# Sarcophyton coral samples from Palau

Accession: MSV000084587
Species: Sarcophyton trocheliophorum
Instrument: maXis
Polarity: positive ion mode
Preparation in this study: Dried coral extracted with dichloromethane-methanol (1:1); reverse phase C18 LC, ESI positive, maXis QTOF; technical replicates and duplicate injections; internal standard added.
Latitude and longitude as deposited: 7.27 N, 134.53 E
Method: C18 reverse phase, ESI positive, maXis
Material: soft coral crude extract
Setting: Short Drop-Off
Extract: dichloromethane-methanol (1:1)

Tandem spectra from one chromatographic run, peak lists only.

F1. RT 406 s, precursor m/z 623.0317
[623.0314, 999]
[558.0152, 263]
[540.0032, 793]
[477.9854, 290]
[475.9900, 150]
[455.9829, 142]
[415.9666, 100]
[413.9709, 116]
[393.9620, 147]
[323.1859, 247]

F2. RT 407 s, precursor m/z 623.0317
[623.0319, 999]
[558.0142, 276]
[540.0041, 782]
[477.9849, 304]
[475.9899, 189]
[455.9825, 159]
[415.9658, 106]
[413.9698, 105]
[393.9615, 182]
[331.9424, 91]

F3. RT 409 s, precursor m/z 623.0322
[623.0316, 999]
[558.0154, 232]
[540.0033, 763]
[477.9850, 307]
[475.9881, 149]
[455.9814, 153]
[415.9655, 105]
[413.9680, 101]
[393.9615, 167]
[331.9442, 74]

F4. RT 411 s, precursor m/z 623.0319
[623.0315, 999]
[558.0149, 246]
[541.0064, 105]
[540.0029, 826]
[477.9852, 309]
[475.9890, 157]
[455.9831, 144]
[415.9646, 106]
[393.9631, 163]
[331.9435, 105]

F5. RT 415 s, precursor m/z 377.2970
[377.2965, 290]
[359.2855, 29]
[193.1381, 31]
[180.1241, 127]
[179.1209, 999]
[123.0521, 91]
[109.0345, 34]

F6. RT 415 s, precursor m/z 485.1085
[485.1089, 999]
[482.2899, 27]
[464.3381, 25]
[353.1996, 29]
[352.3471, 42]
[302.0451, 31]
[299.0480, 33]
[225.0346, 34]
[184.0535, 26]
[121.0765, 25]

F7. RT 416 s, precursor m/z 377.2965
[377.2964, 274]
[359.2853, 28]
[321.2317, 34]
[193.1372, 26]
[180.1247, 124]
[179.1212, 999]
[123.0521, 109]
[109.0342, 35]

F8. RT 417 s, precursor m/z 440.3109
[440.3109, 999]
[425.2849, 21]
[421.2622, 25]
[377.3116, 28]
[376.3114, 198]
[360.3129, 58]
[194.0926, 20]
[166.0596, 33]
[152.0438, 93]
[124.0085, 14]

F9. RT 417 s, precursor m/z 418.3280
[399.2828, 22]
[356.3328, 21]
[355.3319, 190]
[354.3267, 999]
[337.3181, 104]
[336.3157, 400]
[108.0172, 77]
[90.0031, 33]

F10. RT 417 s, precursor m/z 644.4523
[644.4524, 999]
[521.5079, 75]
[520.5063, 183]
[518.4874, 49]
[503.4976, 50]
[502.4951, 160]
[280.2502, 81]
[264.2548, 130]
[132.0747, 118]
[104.0760, 320]

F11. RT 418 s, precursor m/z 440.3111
[440.3117, 999]
[422.2621, 47]
[421.2634, 165]
[377.3118, 66]
[376.3079, 154]
[362.2936, 40]
[360.3167, 98]
[211.0768, 101]
[166.0605, 57]
[152.0434, 83]

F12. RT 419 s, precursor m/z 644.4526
[644.4523, 999]
[521.5096, 102]
[520.5054, 336]
[518.4922, 106]
[503.4972, 107]
[502.4950, 311]
[280.2483, 105]
[264.2532, 236]
[132.0747, 182]
[104.0759, 415]

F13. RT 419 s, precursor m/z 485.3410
[485.3407, 999]
[483.3622, 21]
[483.3255, 62]
[482.3900, 22]
[354.2910, 15]
[353.2903, 26]
[300.1733, 15]
[179.1169, 16]
[95.0563, 17]
[93.0345, 16]

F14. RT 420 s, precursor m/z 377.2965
[377.2967, 893]
[359.2878, 74]
[322.2367, 131]
[321.2309, 674]
[311.1769, 77]
[179.1210, 474]
[124.0554, 76]
[123.0524, 999]
[109.0342, 107]
[95.0531, 84]

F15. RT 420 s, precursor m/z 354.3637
[354.3631, 999]
[337.3567, 33]
[336.3499, 149]
[329.1874, 48]
[311.1777, 96]
[285.2857, 113]
[284.2803, 748]
[280.2862, 59]
[266.2687, 76]
[109.0709, 55]

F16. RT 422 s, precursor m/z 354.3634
[354.3632, 999]
[336.3539, 151]
[329.1912, 90]
[311.1790, 189]
[293.1660, 106]
[285.2881, 109]
[284.2816, 704]
[280.2821, 67]
[266.2712, 96]
[174.9679, 38]

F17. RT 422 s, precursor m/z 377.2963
[377.2960, 999]
[359.2872, 103]
[329.1892, 211]
[321.2295, 486]
[311.1775, 446]
[293.1655, 214]
[179.1209, 509]
[123.0523, 550]
[121.0730, 95]
[119.0566, 100]

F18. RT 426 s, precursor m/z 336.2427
[336.2424, 532]
[225.1136, 129]
[224.1101, 999]
[195.0696, 81]
[152.0812, 40]
[150.0649, 26]

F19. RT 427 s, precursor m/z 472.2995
[472.2983, 999]
[469.4414, 20]
[414.2849, 25]
[413.2797, 190]
[412.2754, 799]
[375.2383, 33]
[369.3450, 38]
[315.2183, 42]
[311.2817, 20]
[204.9688, 45]

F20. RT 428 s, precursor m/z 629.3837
[629.3856, 257]
[611.3727, 276]
[315.1836, 595]
[298.1749, 230]
[297.1717, 898]
[279.1611, 336]
[269.1759, 313]
[251.1629, 234]
[177.0688, 374]
[163.0519, 999]

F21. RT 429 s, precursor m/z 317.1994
[171.0927, 513]
[161.0723, 588]
[159.0937, 571]
[157.0779, 497]
[145.0742, 999]
[133.0734, 927]
[131.0574, 612]
[119.0570, 698]
[107.0555, 677]
[105.0393, 682]

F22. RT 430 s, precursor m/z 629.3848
[627.3982, 281]
[325.2028, 291]
[325.1298, 579]
[315.1856, 476]
[297.1734, 592]
[279.1618, 308]
[269.1750, 306]
[177.0689, 358]
[163.0523, 999]
[145.0765, 276]

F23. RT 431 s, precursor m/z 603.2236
[603.2234, 999]
[544.2064, 150]
[543.1991, 128]
[529.1879, 131]
[528.2081, 337]
[527.2048, 841]
[526.1929, 125]
[500.2129, 268]
[499.2079, 707]
[498.2014, 657]

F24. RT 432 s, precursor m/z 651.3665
[649.4074, 102]
[362.1995, 228]
[361.1963, 219]
[350.2049, 89]
[349.2021, 332]
[345.1877, 103]
[344.1875, 552]
[343.1842, 639]
[338.1699, 253]
[337.1666, 999]

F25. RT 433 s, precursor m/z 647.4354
[521.5087, 80]
[520.5067, 183]
[503.4997, 77]
[502.4941, 203]
[362.1993, 90]
[361.1956, 327]
[344.1880, 209]
[343.1837, 999]
[337.1666, 112]
[264.2535, 175]

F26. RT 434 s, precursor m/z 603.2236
[603.2216, 999]
[544.2015, 134]
[529.2069, 188]
[528.2087, 219]
[527.2026, 784]
[520.2081, 103]
[501.2180, 147]
[500.2149, 433]
[499.2067, 731]
[498.2032, 640]

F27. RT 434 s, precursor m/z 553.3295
[553.3279, 719]
[319.1945, 342]
[225.1469, 339]
[211.1290, 999]
[197.1109, 431]
[196.1047, 529]
[171.0932, 468]
[169.0784, 395]
[157.0768, 346]
[121.0731, 383]

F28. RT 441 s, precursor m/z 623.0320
[623.0313, 999]
[558.0151, 225]
[540.0029, 833]
[477.9853, 316]
[475.9896, 172]
[455.9817, 159]
[415.9670, 115]
[413.9723, 121]
[393.9621, 180]
[331.9418, 101]

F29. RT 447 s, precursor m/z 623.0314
[623.0310, 999]
[558.0141, 284]
[540.0039, 942]
[477.9846, 324]
[475.9898, 181]
[455.9829, 176]
[415.9658, 102]
[413.9691, 117]
[393.9627, 171]
[331.9432, 103]

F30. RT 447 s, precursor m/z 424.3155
[424.3151, 999]
[409.2924, 27]
[361.3174, 35]
[360.3149, 148]
[346.2964, 16]
[220.1483, 37]
[206.1320, 16]
[178.0981, 27]
[150.0638, 55]
[136.0468, 58]

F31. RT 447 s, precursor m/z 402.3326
[339.3349, 226]
[338.3313, 999]
[320.3192, 21]
[108.0173, 114]

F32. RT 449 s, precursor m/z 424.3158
[424.3148, 999]
[422.3028, 30]
[409.2904, 32]
[361.3179, 31]
[360.3141, 150]
[220.1484, 46]
[206.1328, 26]
[150.0634, 60]
[136.0469, 92]
[109.0191, 22]

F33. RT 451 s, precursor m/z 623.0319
[623.0322, 999]
[558.0154, 296]
[541.0061, 97]
[540.0038, 833]
[477.9843, 351]
[475.9879, 159]
[455.9811, 142]
[415.9644, 103]
[413.9692, 102]
[393.9633, 186]

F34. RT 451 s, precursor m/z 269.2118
[269.2113, 999]
[213.1449, 486]
[199.1275, 434]
[185.1110, 356]
[171.0931, 444]
[159.0931, 550]
[157.0766, 455]
[145.0753, 312]
[119.0564, 349]
[105.0391, 370]

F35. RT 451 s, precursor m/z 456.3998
[456.3995, 999]
[454.2935, 61]
[398.3207, 77]
[397.3212, 163]
[145.0737, 42]
[144.0766, 93]
[107.0570, 68]
[95.0523, 57]
[85.9988, 66]
[84.9948, 587]

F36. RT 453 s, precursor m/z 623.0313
[623.0317, 999]
[558.0151, 218]
[540.0037, 707]
[477.9849, 249]
[475.9892, 151]
[455.9828, 139]
[415.9664, 86]
[413.9708, 109]
[393.9630, 130]
[339.2759, 143]

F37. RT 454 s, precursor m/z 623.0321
[623.0318, 999]
[558.0149, 286]
[540.0045, 879]
[477.9843, 339]
[475.9894, 179]
[455.9830, 166]
[415.9667, 131]
[413.9709, 131]
[393.9637, 203]
[339.2770, 158]

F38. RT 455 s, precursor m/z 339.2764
[339.2750, 999]
[335.2330, 278]
[318.2294, 299]
[300.2110, 440]
[187.1222, 284]
[167.0020, 337]
[137.0681, 273]
[130.9753, 642]
[123.0536, 472]
[109.0704, 366]

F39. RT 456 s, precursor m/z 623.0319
[623.0319, 999]
[558.0143, 239]
[541.0051, 92]
[540.0041, 787]
[477.9846, 281]
[475.9890, 176]
[455.9827, 141]
[415.9657, 102]
[413.9706, 93]
[393.9623, 135]

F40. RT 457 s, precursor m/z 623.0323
[623.0320, 999]
[558.0134, 264]
[541.0066, 89]
[540.0042, 795]
[477.9851, 281]
[475.9889, 157]
[455.9819, 133]
[415.9658, 100]
[413.9709, 99]
[393.9634, 151]

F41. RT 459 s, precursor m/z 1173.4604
[769.6004, 21]
[768.5952, 51]
[590.2494, 45]
[589.2401, 193]
[588.2307, 383]
[587.2277, 999]
[184.0523, 125]

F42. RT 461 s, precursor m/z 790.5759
[790.5754, 625]
[734.5195, 104]
[733.5136, 308]
[732.5047, 485]
[731.5019, 999]
[608.5103, 126]
[607.5063, 327]
[585.5242, 168]
[184.0517, 194]
[146.9566, 349]

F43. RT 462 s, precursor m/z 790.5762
[733.5073, 161]
[732.5056, 321]
[731.4993, 607]
[608.5077, 57]
[607.5031, 189]
[585.5180, 62]
[451.2510, 74]
[184.0519, 999]
[146.9568, 162]
[140.0429, 72]

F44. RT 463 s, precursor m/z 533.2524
[533.2519, 999]
[518.2289, 47]
[517.2472, 66]
[516.2437, 363]
[515.2408, 999]
[506.2600, 37]
[505.2571, 94]
[501.2199, 46]
[500.2170, 84]
[487.2437, 35]

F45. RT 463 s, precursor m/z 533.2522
[533.2519, 909]
[518.2288, 38]
[517.2482, 63]
[516.2446, 399]
[515.2415, 999]
[505.2553, 86]
[501.2221, 45]
[500.2187, 99]
[487.2411, 36]
[471.2508, 34]

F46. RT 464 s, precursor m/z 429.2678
[429.2663, 999]
[427.3260, 86]
[427.2549, 50]
[427.2002, 72]
[367.1760, 88]
[231.1557, 57]
[184.0495, 99]
[180.0779, 64]
[161.1087, 55]
[157.0782, 56]

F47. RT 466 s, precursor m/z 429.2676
[429.2664, 999]
[427.3311, 328]
[367.1789, 133]
[318.1561, 169]
[253.1799, 111]
[211.1309, 111]
[161.1105, 107]
[157.0781, 129]
[135.0896, 114]
[133.0777, 89]

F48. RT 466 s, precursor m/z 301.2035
[175.0891, 999]
[159.0936, 844]
[157.0755, 616]
[147.0908, 543]
[145.0751, 827]
[131.0586, 557]
[121.0720, 659]
[109.0333, 516]
[107.0548, 748]
[105.0390, 802]

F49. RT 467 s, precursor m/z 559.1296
[559.1285, 999]
[357.0576, 22]
[356.0603, 16]
[355.0558, 11]
[301.0472, 13]
[286.9985, 15]
[284.9946, 14]
[225.0264, 14]
[224.0450, 18]
[223.0483, 22]

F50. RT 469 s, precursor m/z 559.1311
[559.1300, 999]
[557.3813, 58]
[556.3600, 89]
[544.3949, 47]
[343.1903, 48]
[313.1712, 56]
[242.1776, 67]
[133.0720, 46]
[123.0894, 54]
[95.0542, 66]

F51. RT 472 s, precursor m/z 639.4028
[639.4047, 508]
[637.3934, 85]
[518.4914, 116]
[500.4766, 173]
[339.1805, 511]
[338.1748, 999]
[325.2024, 302]
[324.1953, 211]
[323.1869, 95]
[262.2361, 96]

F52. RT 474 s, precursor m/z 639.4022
[639.4016, 951]
[637.4013, 170]
[518.4897, 591]
[500.4807, 463]
[355.1784, 160]
[339.1794, 525]
[338.1737, 999]
[325.2012, 310]
[324.1935, 355]
[262.2373, 378]

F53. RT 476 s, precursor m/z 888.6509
[888.6503, 999]
[886.6232, 67]
[870.6447, 92]
[701.6114, 106]
[520.5069, 73]
[510.3876, 247]
[483.3584, 94]
[482.3579, 282]
[184.0523, 279]
[104.0757, 502]

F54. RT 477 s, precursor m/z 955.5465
[955.5459, 999]
[794.5062, 8]
[793.4998, 15]
[681.3356, 9]
[680.3336, 25]
[679.3309, 81]
[355.1789, 8]
[333.2305, 7]
[277.1323, 7]
[184.0534, 17]

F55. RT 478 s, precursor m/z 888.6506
[888.6524, 999]
[870.6433, 79]
[701.6062, 67]
[541.3672, 71]
[520.5054, 68]
[511.3928, 66]
[510.3882, 283]
[482.3564, 341]
[184.0517, 246]
[104.0764, 323]

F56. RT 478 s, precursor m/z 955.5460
[955.5461, 999]
[794.5023, 8]
[793.4906, 15]
[705.3512, 8]
[680.3320, 29]
[679.3339, 102]
[541.3696, 13]
[517.2733, 8]
[365.0964, 17]
[184.0516, 18]

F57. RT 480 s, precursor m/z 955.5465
[955.5457, 999]
[953.5919, 14]
[793.4980, 14]
[705.3474, 33]
[679.3331, 20]
[654.3201, 24]
[653.3127, 79]
[541.3780, 10]
[390.0215, 10]
[184.0504, 15]

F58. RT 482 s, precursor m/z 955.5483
[955.5465, 999]
[953.6355, 37]
[953.5794, 38]
[952.6244, 28]
[653.3166, 47]
[641.4223, 34]
[542.3705, 33]
[541.3668, 114]
[390.0315, 36]
[184.0511, 49]

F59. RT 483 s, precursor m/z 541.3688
[541.3691, 999]
[539.3853, 54]
[538.3889, 46]
[403.2533, 28]
[341.1979, 13]
[284.2778, 19]
[256.2497, 15]
[236.1110, 21]
[121.0736, 13]
[104.0757, 13]

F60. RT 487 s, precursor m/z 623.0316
[623.0317, 999]
[558.0156, 304]
[540.0031, 860]
[477.9850, 311]
[475.9894, 205]
[455.9822, 171]
[415.9666, 104]
[413.9700, 111]
[393.9629, 177]
[331.9445, 90]
